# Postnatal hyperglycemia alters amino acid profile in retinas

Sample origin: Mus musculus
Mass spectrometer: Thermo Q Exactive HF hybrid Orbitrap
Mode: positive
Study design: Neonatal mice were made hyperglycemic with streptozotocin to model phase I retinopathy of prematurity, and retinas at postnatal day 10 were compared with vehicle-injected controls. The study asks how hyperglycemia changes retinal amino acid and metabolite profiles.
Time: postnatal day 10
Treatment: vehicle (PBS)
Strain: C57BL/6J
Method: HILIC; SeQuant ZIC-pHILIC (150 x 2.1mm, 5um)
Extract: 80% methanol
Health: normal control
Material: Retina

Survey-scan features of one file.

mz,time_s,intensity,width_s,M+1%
394.352,157,1.4e5,17,-
616.463,157,1.3e5,21,-
305.247,157,1.3e5,15,-
299.258,157,1.2e5,17,-
338.268,157,1.1e5,19,-
526.431,157,1.0e5,17,-
362.269,157,8.5e4,14,-
759.637,157,7.6e4,38,-
440.358,157,7.6e4,17,-
325.201,157,7.1e4,12,-
451.164,157,7.1e4,13,-
368.153,157,7.0e4,15,-
415.211,157,6.1e4,10,-
658.510,157,6.0e4,13,-
322.077,157,5.2e4,17,-
180.159,157,4.4e4,12,-
314.305,159,2.9e5,19,-
286.237,159,2.5e5,17,-
306.279,159,2.3e5,15,28
294.206,159,2.2e5,17,-
147.065,159,2.2e5,14,-
301.216,159,2.1e5,17,-
271.226,159,1.8e5,14,-
365.222,159,1.7e5,17,-
387.044,159,1.6e5,21,-
558.421,159,1.5e5,17,-
343.199,159,1.3e5,14,-
350.326,159,1.2e5,17,-
340.284,159,1.1e5,20,-
380.337,159,1.1e5,13,-
93.070,159,1.0e5,22,-
316.284,159,9.5e4,15,-
336.310,159,9.3e4,10,-
331.002,159,9.1e4,12,-
371.248,159,8.8e4,20,-
237.112,159,8.6e4,15,-
314.268,159,8.1e4,17,-
306.300,159,7.6e4,12,-
418.243,159,7.5e4,13,-
352.305,159,6.2e4,14,-
